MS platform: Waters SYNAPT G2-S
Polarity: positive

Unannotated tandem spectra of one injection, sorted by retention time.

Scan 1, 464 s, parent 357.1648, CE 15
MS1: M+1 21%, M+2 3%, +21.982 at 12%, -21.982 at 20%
> 105.068 <1000>
> 143.082 <349>
> 160.120 <465>
> 194.844 <442>
> 213.091 <554>
> 224.025 <349>
> 229.027 <930>
> 231.170 <349>
> 235.064 <372>
> 235.129 <442>
> 245.046 <488>
> 342.860 <488>

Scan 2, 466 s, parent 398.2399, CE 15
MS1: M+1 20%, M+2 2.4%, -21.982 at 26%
> 398.240 <1000>

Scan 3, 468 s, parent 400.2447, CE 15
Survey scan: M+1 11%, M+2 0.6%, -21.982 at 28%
> 105.069 <913>
> 108.044 <380>
> 156.009 <837>
> 169.097 <406>
> 173.093 <482>
> 178.095 <380>
> 195.057 <380>
> 198.243 <659>
> 215.182 <482>
> 242.078 <684>
> 267.913 <406>
> 309.225 <406>
> 318.769 <558>
> 327.199 <482>
> 363.176 <482>
> 372.440 <761>
> 390.222 <482>
> 400.248 <1000>

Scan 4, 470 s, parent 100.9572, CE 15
> 100.746 <1000>
> 101.350 <769>

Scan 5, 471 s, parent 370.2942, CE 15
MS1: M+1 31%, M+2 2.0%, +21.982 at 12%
> 107.088 <500>
> 109.091 <550>
> 159.118 <575>
> 178.962 <475>
> 193.099 <450>
> 251.003 <500>
> 288.285 <1000>
> 306.186 <475>
> 312.202 <475>
> 356.210 <450>
> 365.098 <500>
> 370.290 <600>

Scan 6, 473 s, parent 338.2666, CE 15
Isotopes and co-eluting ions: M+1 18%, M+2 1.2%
> 119.085 <406>
> 136.878 <648>
> 165.068 <487>
> 185.134 <567>
> 195.117 <514>
> 200.108 <1000>
> 236.824 <406>
> 256.263 <406>
> 256.832 <703>
> 263.161 <784>
> 281.137 <487>
> 301.076 <487>

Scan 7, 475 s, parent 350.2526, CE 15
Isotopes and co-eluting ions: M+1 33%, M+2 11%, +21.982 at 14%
> 104.051 <306>
> 106.848 <1000>
> 115.036 <306>
> 115.058 <483>
> 115.093 <877>
> 131.059 <326>
> 131.085 <347>
> 143.089 <388>
> 144.087 <673>
> 155.931 <286>
> 172.120 <306>
> 177.093 <490>
> 177.188 <306>
> 190.239 <633>
> 221.019 <857>
> 235.839 <347>
> 277.049 <531>
> 292.179 <306>

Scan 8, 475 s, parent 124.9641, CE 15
> 124.363 <1000>

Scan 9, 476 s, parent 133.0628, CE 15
> 119.959 <1000>
> 133.066 <452>

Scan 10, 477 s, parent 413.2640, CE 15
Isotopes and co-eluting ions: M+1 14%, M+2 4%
> 115.141 <395>
> 119.087 <447>
> 123.117 <474>
> 146.108 <921>
> 186.963 <737>
> 191.179 <605>
> 223.255 <395>
> 277.090 <421>
> 297.215 <500>
> 302.137 <1000>
> 326.978 <526>
> 327.117 <500>
> 355.935 <816>
> 385.663 <684>
> 413.261 <737>

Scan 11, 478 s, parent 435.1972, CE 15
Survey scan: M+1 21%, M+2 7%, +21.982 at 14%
> 185.041 <619>
> 191.031 <447>
> 197.972 <671>
> 208.034 <881>
> 225.754 <816>
> 231.175 <579>
> 259.164 <645>
> 286.797 <474>
> 287.153 <579>
> 294.726 <460>
> 321.175 <1000>
> 321.195 <895>
> 334.242 <566>
> 337.031 <526>
> 376.295 <697>
> 388.364 <605>
> 401.408 <697>
> 403.761 <566>

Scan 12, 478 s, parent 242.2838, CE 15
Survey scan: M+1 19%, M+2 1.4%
> 119.058 <224>
> 128.064 <252>
> 133.100 <153>
> 134.082 <171>
> 144.890 <135>
> 145.909 <288>
> 146.096 <288>
> 183.020 <135>
> 223.085 <171>
> 233.171 <252>
> 238.916 <153>
> 240.081 <162>
> 242.280 <1000>

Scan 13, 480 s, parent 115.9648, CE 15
> 115.053 <1000>

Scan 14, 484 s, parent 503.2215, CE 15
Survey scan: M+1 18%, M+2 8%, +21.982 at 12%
> 115.964 <156>
> 125.031 <170>
> 200.844 <237>
> 205.103 <400>
> 241.009 <178>
> 266.270 <296>
> 270.228 <163>
> 311.887 <348>
> 327.192 <1000>
> 328.195 <615>
> 334.714 <148>
> 374.808 <296>
> 376.788 <148>
> 390.267 <415>
> 400.295 <170>
> 445.205 <178>
> 482.557 <163>
> 496.220 <170>

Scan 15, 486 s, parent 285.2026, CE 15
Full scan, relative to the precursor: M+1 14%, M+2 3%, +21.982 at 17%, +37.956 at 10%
> 104.062 <410>
> 171.152 <205>
> 173.096 <359>
> 174.862 <436>
> 176.861 <423>
> 186.041 <256>
> 197.100 <269>
> 201.079 <628>
> 204.853 <192>
> 217.883 <551>
> 220.868 <192>
> 229.159 <255>
> 232.100 <359>
> 247.944 <217>
> 249.780 <282>
> 285.206 <1000>

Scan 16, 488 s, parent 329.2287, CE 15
> 149.056 <947>
> 157.087 <553>
> 164.011 <526>
> 173.985 <500>
> 175.004 <500>
> 178.854 <522>
> 184.887 <684>
> 193.072 <1000>
> 199.828 <368>
> 245.265 <368>
> 246.828 <447>
> 250.827 <395>
> 266.102 <395>
> 316.183 <737>
> 329.229 <368>

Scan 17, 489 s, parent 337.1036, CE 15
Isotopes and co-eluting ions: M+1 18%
> 121.926 <55>
> 142.935 <43>
> 144.883 <43>
> 145.091 <57>
> 169.060 <55>
> 203.896 <440>
> 218.791 <40>
> 220.015 <51>
> 236.129 <43>
> 236.850 <56>
> 258.198 <40>
> 270.903 <41>
> 303.118 <60>
> 318.802 <60>
> 320.167 <40>
> 322.355 <90>
> 329.985 <43>
> 337.105 <1000>

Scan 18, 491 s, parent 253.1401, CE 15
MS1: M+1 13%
> 115.964 <1000>
> 117.072 <724>
> 122.060 <517>
> 142.910 <586>
> 144.090 <586>
> 160.119 <724>
> 163.109 <862>
> 169.067 <552>
> 174.860 <685>
> 198.035 <724>
> 207.074 <621>
> 210.140 <828>
> 239.040 <580>
> 240.098 <828>

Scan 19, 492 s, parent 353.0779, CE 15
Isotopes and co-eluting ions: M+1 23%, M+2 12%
> 117.071 <359>
> 120.881 <174>
> 136.863 <174>
> 151.109 <205>
> 159.115 <152>
> 162.102 <249>
> 164.873 <1000>
> 168.136 <228>
> 185.129 <413>
> 215.183 <326>
> 275.198 <293>
> 282.287 <228>
> 294.698 <174>

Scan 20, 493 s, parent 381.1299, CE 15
> 139.111 <327>
> 139.977 <327>
> 154.049 <461>
> 168.980 <289>
> 171.062 <808>
> 175.035 <442>
> 192.838 <308>
> 194.857 <461>
> 195.003 <308>
> 208.067 <423>
> 260.842 <1000>
> 364.285 <289>

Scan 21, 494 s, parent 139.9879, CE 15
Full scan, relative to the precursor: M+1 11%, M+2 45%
> 107.146 <1000>
> 116.115 <636>
> 125.047 <1000>
> 132.946 <538>

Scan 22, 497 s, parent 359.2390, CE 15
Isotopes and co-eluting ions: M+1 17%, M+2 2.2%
> 147.868 <18>
> 160.958 <17>
> 200.187 <17>
> 206.120 <38>
> 228.818 <22>
> 230.102 <17>
> 237.774 <33>
> 256.993 <25>
> 262.794 <20>
> 298.284 <31>
> 299.099 <22>
> 305.324 <15>
> 311.740 <24>
> 319.708 <16>
> 327.888 <30>
> 329.017 <25>
> 357.226 <27>
> 359.239 <1000>

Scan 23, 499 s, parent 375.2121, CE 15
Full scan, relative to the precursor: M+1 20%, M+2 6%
> 119.085 <487>
> 140.962 <459>
> 254.835 <406>
> 268.095 <406>
> 296.255 <622>
> 302.190 <703>
> 347.982 <1000>
> 352.313 <838>
> 357.352 <459>
> 358.311 <432>

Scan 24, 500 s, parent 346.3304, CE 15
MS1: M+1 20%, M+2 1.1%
> 115.055 <687>
> 116.106 <521>
> 120.974 <521>
> 124.112 <1000>
> 164.873 <590>
> 192.048 <521>
> 264.145 <660>
> 267.174 <521>
> 292.863 <833>
> 306.074 <521>

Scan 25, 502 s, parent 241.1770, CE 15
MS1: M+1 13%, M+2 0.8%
> 108.845 <733>
> 116.064 <367>
> 118.136 <533>
> 118.978 <417>
> 121.077 <817>
> 136.182 <333>
> 144.076 <433>
> 144.907 <450>
> 149.855 <800>
> 156.922 <1000>
> 159.080 <600>
> 175.026 <433>
> 197.951 <533>
> 199.120 <850>
> 207.061 <583>
> 209.805 <633>
> 214.778 <367>
> 235.878 <400>

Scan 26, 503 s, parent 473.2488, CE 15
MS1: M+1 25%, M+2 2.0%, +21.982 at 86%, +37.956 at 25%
> 122.926 <1000>
> 146.857 <440>
> 146.994 <800>
> 207.078 <680>
> 214.865 <460>
> 241.104 <400>
> 274.288 <460>
> 298.246 <540>
> 300.293 <520>
> 363.780 <460>
> 398.145 <460>
> 400.669 <560>
> 408.847 <700>
> 426.927 <620>
> 433.995 <460>
> 442.382 <520>
> 445.896 <480>
> 473.247 <420>

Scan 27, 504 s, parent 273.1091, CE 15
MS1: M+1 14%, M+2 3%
> 104.057 <487>
> 107.083 <487>
> 111.115 <359>
> 115.053 <513>
> 128.967 <487>
> 136.079 <611>
> 137.967 <513>
> 141.877 <718>
> 159.117 <1000>
> 171.932 <820>
> 184.123 <846>
> 191.098 <513>
> 196.085 <795>
> 196.110 <385>
> 210.860 <590>
> 210.917 <744>
> 213.123 <718>
> 246.102 <615>

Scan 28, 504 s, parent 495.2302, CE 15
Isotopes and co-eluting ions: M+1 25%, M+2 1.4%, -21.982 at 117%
> 150.066 <455>
> 184.072 <818>
> 185.083 <886>
> 193.083 <364>
> 268.817 <409>
> 325.108 <409>
> 345.795 <1000>
> 375.660 <432>
> 435.283 <591>
> 436.317 <409>
> 455.111 <591>
> 460.219 <977>
> 483.214 <432>
> 495.227 <500>

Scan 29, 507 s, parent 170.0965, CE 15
> 122.096 <224>
> 144.082 <522>
> 158.100 <209>
> 159.103 <237>
> 170.094 <1000>

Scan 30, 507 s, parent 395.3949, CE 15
> 112.076 <941>
> 184.889 <1000>
> 208.133 <853>
> 215.887 <706>
> 223.915 <824>
> 248.794 <588>
> 258.928 <618>
> 264.759 <706>
> 277.878 <853>
> 322.836 <618>
> 326.839 <706>
> 340.106 <588>
> 349.934 <676>
> 350.170 <676>
> 356.113 <794>
> 369.957 <794>
> 375.422 <618>
> 378.367 <941>

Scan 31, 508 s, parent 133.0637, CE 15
> 104.954 <525>
> 120.081 <1000>

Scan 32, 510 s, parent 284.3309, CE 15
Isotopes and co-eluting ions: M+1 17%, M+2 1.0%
> 106.916 <30>
> 118.129 <32>
> 130.169 <25>
> 175.025 <30>
> 177.134 <24>
> 183.191 <33>
> 184.858 <38>
> 187.993 <24>
> 194.821 <25>
> 201.070 <34>
> 202.074 <36>
> 203.129 <21>
> 208.780 <24>
> 239.958 <24>
> 242.951 <35>
> 251.221 <30>
> 259.172 <33>
> 284.330 <1000>

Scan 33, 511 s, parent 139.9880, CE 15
> 101.426 <1000>
> 110.070 <941>
> 116.658 <392>
> 136.203 <824>

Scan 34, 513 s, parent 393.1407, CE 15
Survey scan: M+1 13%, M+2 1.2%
> 184.891 <274>
> 213.024 <373>
> 217.843 <294>
> 304.073 <529>
> 309.150 <431>
> 322.303 <274>
> 355.184 <686>
> 358.346 <353>
> 369.186 <510>
> 379.989 <353>
> 385.052 <1000>
> 391.154 <294>

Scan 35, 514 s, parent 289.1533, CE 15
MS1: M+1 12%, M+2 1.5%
> 119.090 <675>
> 123.070 <562>
> 178.860 <469>
> 197.822 <500>
> 202.124 <525>
> 223.039 <1000>
> 275.821 <594>
> 276.150 <469>
> 277.083 <906>

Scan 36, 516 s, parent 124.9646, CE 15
> 124.085 <1000>

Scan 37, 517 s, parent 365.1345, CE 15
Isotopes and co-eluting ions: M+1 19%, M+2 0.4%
> 123.895 <363>
> 133.825 <482>
> 147.153 <417>
> 150.138 <363>
> 164.872 <593>
> 182.092 <450>
> 202.091 <769>
> 241.167 <363>
> 250.741 <527>
> 258.228 <341>
> 263.150 <363>
> 299.055 <483>
> 305.711 <417>
> 311.128 <1000>
> 322.171 <396>
> 328.827 <330>
> 332.908 <450>
> 336.328 <604>

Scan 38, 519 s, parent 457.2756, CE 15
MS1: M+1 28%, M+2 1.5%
> 313.159 <11>
> 457.276 <1000>

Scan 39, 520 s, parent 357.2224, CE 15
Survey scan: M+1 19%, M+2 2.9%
> 104.056 <583>
> 119.084 <375>
> 134.098 <375>
> 155.142 <541>
> 167.874 <312>
> 176.037 <500>
> 192.097 <1000>
> 226.218 <479>
> 242.285 <500>
> 245.205 <396>
> 317.209 <458>
> 327.202 <500>

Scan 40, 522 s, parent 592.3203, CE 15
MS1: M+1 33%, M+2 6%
> 145.101 <52>
> 185.888 <49>
> 194.965 <75>
> 225.035 <48>
> 238.292 <46>
> 249.053 <53>
> 260.082 <47>
> 295.293 <41>
> 347.921 <50>
> 429.356 <59>
> 430.030 <46>
> 438.868 <42>
> 442.873 <49>
> 514.241 <57>
> 514.702 <61>
> 541.335 <44>
> 568.203 <55>
> 592.320 <1000>

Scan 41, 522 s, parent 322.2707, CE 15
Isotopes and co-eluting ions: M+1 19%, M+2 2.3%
> 105.917 <393>
> 118.054 <396>
> 122.086 <645>
> 150.841 <373>
> 158.871 <333>
> 174.860 <644>
> 175.072 <333>
> 175.865 <444>
> 183.144 <373>
> 192.064 <1000>
> 194.036 <400>
> 204.174 <711>
> 207.139 <444>
> 216.136 <622>
> 217.023 <533>
> 251.110 <440>
> 265.225 <444>
> 305.296 <444>

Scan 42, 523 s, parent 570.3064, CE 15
> 202.863 <113>
> 214.918 <179>
> 226.069 <74>
> 265.001 <85>
> 300.817 <77>
> 311.168 <63>
> 315.179 <74>
> 350.142 <66>
> 373.119 <85>
> 446.460 <85>
> 474.845 <66>
> 520.153 <80>
> 541.933 <66>
> 550.723 <72>
> 551.937 <66>
> 560.848 <107>
> 570.298 <414>
> 570.308 <1000>

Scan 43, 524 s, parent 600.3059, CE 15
> 216.836 <452>
> 221.969 <290>
> 227.203 <435>
> 241.102 <710>
> 267.170 <419>
> 267.965 <371>
> 274.846 <580>
> 283.266 <1000>
> 352.888 <339>
> 353.900 <661>
> 457.790 <532>
> 458.957 <355>
> 537.681 <403>
> 546.651 <306>
> 561.134 <306>
> 567.047 <387>
> 578.808 <306>
> 596.676 <258>

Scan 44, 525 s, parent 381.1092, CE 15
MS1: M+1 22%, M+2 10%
> 107.079 <392>
> 111.922 <446>
> 186.009 <389>
> 189.835 <1000>
> 195.948 <392>
> 218.136 <392>
> 220.914 <417>
> 271.797 <365>
> 280.118 <432>
> 293.086 <487>
> 310.761 <378>
> 314.808 <365>
> 320.260 <419>
> 321.070 <446>
> 321.132 <527>
> 339.342 <648>
> 352.766 <689>
> 358.159 <514>

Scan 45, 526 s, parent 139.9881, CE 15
> 102.727 <514>
> 107.413 <768>
> 115.660 <657>
> 128.027 <1000>
> 128.086 <714>

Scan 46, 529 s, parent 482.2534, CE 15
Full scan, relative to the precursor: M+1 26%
> 116.081 <805>
> 117.070 <415>
> 134.095 <512>
> 177.020 <480>
> 210.024 <878>
> 211.035 <756>
> 266.941 <390>
> 278.784 <488>
> 296.184 <683>
> 310.778 <463>
> 311.090 <342>
> 312.832 <415>
> 314.172 <512>
> 329.891 <439>
> 348.743 <342>
> 356.761 <756>
> 441.288 <1000>
> 463.366 <366>

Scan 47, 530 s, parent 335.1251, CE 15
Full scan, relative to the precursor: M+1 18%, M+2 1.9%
> 108.050 <791>
> 119.951 <378>
> 161.005 <401>
> 175.053 <567>
> 175.921 <460>
> 193.869 <555>
> 197.024 <614>
> 202.068 <401>
> 215.760 <590>
> 237.084 <390>
> 237.761 <484>
> 263.905 <425>
> 274.951 <390>
> 276.185 <378>
> 305.687 <449>
> 320.780 <366>
> 323.672 <425>
> 335.123 <1000>

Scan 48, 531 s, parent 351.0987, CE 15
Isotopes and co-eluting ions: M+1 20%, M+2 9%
> 115.095 <844>
> 125.061 <374>
> 144.011 <622>
> 147.080 <355>
> 156.139 <511>
> 162.069 <622>
> 163.001 <333>
> 182.880 <333>
> 199.011 <422>
> 205.124 <511>
> 223.074 <378>
> 224.144 <1000>
> 230.141 <400>
> 236.822 <689>
> 245.119 <333>
> 274.122 <667>
> 309.133 <511>
> 311.196 <355>

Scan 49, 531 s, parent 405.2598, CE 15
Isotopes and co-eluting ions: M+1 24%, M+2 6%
> 135.003 <53>
> 146.038 <45>
> 156.045 <76>
> 157.099 <51>
> 168.096 <51>
> 205.954 <38>
> 210.125 <59>
> 214.996 <51>
> 235.108 <38>
> 242.852 <46>
> 270.774 <73>
> 278.784 <57>
> 282.052 <54>
> 295.842 <41>
> 323.165 <68>
> 347.229 <76>
> 389.023 <49>
> 405.259 <1000>

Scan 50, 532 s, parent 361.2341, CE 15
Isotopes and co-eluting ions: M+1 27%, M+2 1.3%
> 117.069 <145>
> 161.808 <215>
> 170.083 <151>
> 212.114 <279>
> 214.097 <122>
> 243.101 <163>
> 249.107 <93>
> 251.772 <105>
> 302.175 <110>
> 350.302 <87>
> 361.233 <1000>

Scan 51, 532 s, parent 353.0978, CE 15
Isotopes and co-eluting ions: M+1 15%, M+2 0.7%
> 111.979 <471>
> 120.888 <1000>
> 164.873 <880>
> 167.209 <754>
> 187.146 <817>
> 214.094 <503>
> 253.265 <691>
> 282.853 <723>
> 321.140 <723>

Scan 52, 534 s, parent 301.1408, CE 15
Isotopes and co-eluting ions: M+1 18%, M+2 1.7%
> 114.877 <273>
> 120.061 <490>
> 138.852 <727>
> 141.928 <340>
> 149.070 <443>
> 161.114 <274>
> 165.851 <340>
> 171.905 <302>
> 189.904 <274>
> 202.161 <387>
> 227.867 <283>
> 241.291 <434>
> 245.732 <425>
> 254.259 <292>
> 262.973 <509>
> 290.318 <358>
> 295.236 <358>
> 301.142 <1000>

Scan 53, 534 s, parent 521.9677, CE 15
> 125.000 <696>
> 179.996 <507>
> 184.884 <406>
> 192.998 <594>
> 218.766 <536>
> 222.906 <464>
> 236.099 <493>
> 247.139 <449>
> 250.732 <739>
> 339.124 <449>
> 412.010 <652>
> 426.778 <609>
> 440.428 <565>
> 477.189 <464>
> 486.310 <609>
> 501.853 <522>
> 517.165 <551>
> 519.423 <1000>

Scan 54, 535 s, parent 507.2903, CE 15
> 184.890 <143>
> 185.074 <245>
> 216.090 <245>
> 271.159 <129>
> 281.139 <177>
> 297.821 <157>
> 310.880 <129>
> 321.278 <150>
> 350.077 <115>
> 372.793 <129>
> 388.280 <204>
> 405.113 <150>
> 408.810 <143>
> 409.803 <129>
> 463.220 <177>
> 473.308 <218>
> 486.040 <157>
> 507.288 <1000>

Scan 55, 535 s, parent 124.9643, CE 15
> 125.051 <1000>

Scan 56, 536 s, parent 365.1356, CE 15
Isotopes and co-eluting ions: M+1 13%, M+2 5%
> 136.100 <656>
> 151.863 <719>
> 162.063 <1000>
> 165.991 <523>
> 226.212 <781>
> 238.100 <562>
> 266.265 <594>
> 283.173 <812>
> 295.368 <562>

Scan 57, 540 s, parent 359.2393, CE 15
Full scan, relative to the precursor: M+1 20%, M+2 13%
> 144.870 <81>
> 204.905 <104>
> 247.115 <118>
> 262.042 <57>
> 262.107 <51>
> 268.295 <115>
> 292.852 <51>
> 306.112 <64>
> 319.138 <54>
> 326.186 <152>
> 340.358 <169>
> 359.238 <1000>

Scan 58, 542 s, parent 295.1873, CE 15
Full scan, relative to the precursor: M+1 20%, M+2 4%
> 101.079 <1000>
> 125.001 <418>
> 133.843 <492>
> 141.931 <433>
> 177.811 <522>
> 182.075 <522>
> 182.892 <388>
> 207.793 <448>
> 208.140 <418>
> 220.966 <642>
> 227.162 <418>
> 261.975 <403>
> 266.961 <403>
> 271.236 <448>
> 279.285 <418>
> 282.730 <403>
> 284.330 <492>
> 286.777 <507>

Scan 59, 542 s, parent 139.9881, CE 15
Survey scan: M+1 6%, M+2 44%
> 100.960 <505>
> 101.204 <1000>
> 110.019 <572>
> 115.544 <539>
> 133.714 <841>

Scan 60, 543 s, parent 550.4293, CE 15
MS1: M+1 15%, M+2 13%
> 127.036 <833>
> 148.041 <438>
> 175.060 <479>
> 184.890 <458>
> 217.093 <583>
> 221.107 <792>
> 242.884 <500>
> 259.119 <541>
> 322.874 <479>
> 371.051 <792>
> 373.124 <541>
> 393.310 <479>
> 418.327 <1000>
> 419.339 <479>
> 449.290 <750>
> 508.245 <479>
> 532.427 <541>
> 550.435 <672>

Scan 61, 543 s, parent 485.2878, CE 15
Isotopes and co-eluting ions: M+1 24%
> 240.963 <296>
> 243.115 <323>
> 256.830 <242>
> 263.117 <242>
> 270.247 <283>
> 287.150 <229>
> 298.279 <269>
> 307.058 <404>
> 350.011 <323>
> 350.776 <256>
> 377.276 <337>
> 393.111 <525>
> 394.768 <310>
> 425.270 <296>
> 436.710 <364>
> 443.253 <485>
> 475.092 <296>
> 485.292 <1000>

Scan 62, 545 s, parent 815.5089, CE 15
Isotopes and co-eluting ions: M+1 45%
> 102.966 <21>
> 187.116 <17>
> 326.658 <18>
> 381.738 <23>
> 384.810 <17>
> 404.159 <17>
> 460.359 <17>
> 489.286 <20>
> 493.680 <20>
> 501.155 <18>
> 553.169 <33>
> 567.667 <17>
> 601.926 <24>
> 664.559 <22>
> 678.527 <17>
> 731.931 <30>
> 784.504 <21>
> 815.509 <1000>

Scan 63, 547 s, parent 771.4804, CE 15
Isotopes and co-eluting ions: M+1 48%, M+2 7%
> 232.903 <25>
> 322.261 <14>
> 340.804 <15>
> 384.699 <15>
> 434.661 <16>
> 451.795 <14>
> 570.884 <21>
> 581.080 <15>
> 583.079 <15>
> 593.266 <18>
> 647.699 <18>
> 671.900 <27>
> 681.696 <26>
> 685.375 <27>
> 689.702 <17>
> 706.705 <14>
> 764.387 <38>
> 771.484 <1000>

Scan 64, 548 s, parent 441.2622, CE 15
> 116.070 <711>
> 155.002 <533>
> 155.069 <422>
> 167.032 <444>
> 176.993 <444>
> 181.026 <489>
> 184.887 <689>
> 187.008 <378>
> 190.023 <1000>
> 221.060 <378>
> 311.111 <533>
> 313.095 <444>
> 320.307 <600>
> 325.741 <578>
> 337.885 <911>
> 357.216 <689>
> 360.170 <645>
> 386.890 <422>

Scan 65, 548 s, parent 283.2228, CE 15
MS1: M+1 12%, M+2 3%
> 115.054 <346>
> 122.061 <308>
> 134.098 <1000>
> 135.102 <692>
> 173.134 <365>
> 187.039 <442>
> 192.876 <269>
> 202.138 <635>
> 210.078 <481>
> 210.129 <365>
> 211.885 <289>
> 224.145 <500>
> 266.109 <615>
> 268.259 <539>
> 270.196 <461>
> 283.222 <769>

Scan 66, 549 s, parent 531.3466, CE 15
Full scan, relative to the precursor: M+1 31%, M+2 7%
> 112.111 <1000>
> 123.945 <354>
> 169.016 <312>
> 193.071 <667>
> 232.811 <292>
> 288.180 <479>
> 315.192 <562>
> 341.171 <396>
> 343.127 <646>
> 364.156 <708>
> 398.832 <354>
> 412.315 <375>
> 450.739 <500>
> 463.068 <458>
> 473.194 <729>
> 489.185 <354>
> 496.269 <770>
> 531.344 <937>

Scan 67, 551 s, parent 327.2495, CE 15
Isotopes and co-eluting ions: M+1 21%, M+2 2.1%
> 146.101 <481>
> 152.059 <463>
> 174.860 <278>
> 177.138 <296>
> 186.221 <611>
> 187.111 <389>
> 202.131 <296>
> 210.217 <407>
> 218.096 <370>
> 231.125 <519>
> 232.851 <1000>
> 247.879 <352>
> 254.246 <278>
> 266.897 <278>
> 272.116 <352>
> 306.719 <333>
> 308.845 <426>

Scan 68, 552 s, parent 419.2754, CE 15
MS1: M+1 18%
> 125.073 <7>
> 180.173 <13>
> 211.063 <9>
> 214.056 <6>
> 256.888 <5>
> 272.175 <10>
> 281.091 <9>
> 284.841 <11>
> 292.132 <8>
> 293.134 <35>
> 302.179 <17>
> 304.685 <9>
> 309.248 <7>
> 366.014 <6>
> 366.038 <6>
> 381.159 <10>
> 383.334 <18>
> 419.275 <1000>

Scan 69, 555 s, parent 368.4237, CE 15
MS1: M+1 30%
> 112.959 <22>
> 121.063 <10>
> 147.115 <16>
> 148.119 <15>
> 159.066 <19>
> 184.888 <13>
> 231.807 <20>
> 268.141 <21>
> 268.267 <17>
> 277.217 <30>
> 282.280 <12>
> 292.754 <36>
> 322.342 <9>
> 326.337 <9>
> 368.423 <1000>

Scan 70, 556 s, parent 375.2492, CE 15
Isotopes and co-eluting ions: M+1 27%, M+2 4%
> 115.053 <69>
> 181.061 <192>
> 184.887 <94>
> 237.114 <79>
> 249.106 <374>
> 255.028 <79>
> 256.149 <113>
> 309.197 <123>
> 319.064 <128>
> 359.143 <108>
> 375.249 <1000>

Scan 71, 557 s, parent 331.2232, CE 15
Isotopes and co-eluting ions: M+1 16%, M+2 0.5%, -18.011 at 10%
> 119.082 <555>
> 119.087 <386>
> 132.977 <438>
> 150.101 <868>
> 159.120 <553>
> 165.113 <605>
> 176.126 <395>
> 204.035 <395>
> 212.235 <1000>
> 224.109 <737>
> 240.270 <921>
> 316.301 <816>

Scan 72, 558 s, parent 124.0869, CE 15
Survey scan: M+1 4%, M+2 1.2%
> 103.042 <778>
> 103.960 <629>
> 105.911 <315>
> 111.890 <1000>
> 118.880 <444>
> 119.892 <444>
> 120.144 <278>
> 120.155 <759>
> 121.020 <278>

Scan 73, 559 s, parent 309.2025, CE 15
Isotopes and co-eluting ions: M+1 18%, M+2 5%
> 103.875 <293>
> 129.051 <345>
> 141.071 <759>
> 142.933 <328>
> 147.824 <293>
> 154.076 <328>
> 182.943 <379>
> 197.008 <259>
> 209.074 <328>
> 216.139 <1000>
> 219.168 <483>
> 251.120 <414>
> 265.329 <259>
> 273.171 <310>
> 274.176 <259>
> 281.151 <759>
> 291.222 <1000>

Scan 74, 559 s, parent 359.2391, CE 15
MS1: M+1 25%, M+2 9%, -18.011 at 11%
> 114.005 <152>
> 149.999 <311>
> 160.975 <117>
> 178.965 <235>
> 182.092 <187>
> 216.837 <193>
> 244.062 <138>
> 249.002 <214>
> 263.143 <214>
> 265.109 <104>
> 283.188 <104>
> 333.700 <131>
> 333.937 <138>
> 349.036 <111>
> 359.240 <1000>
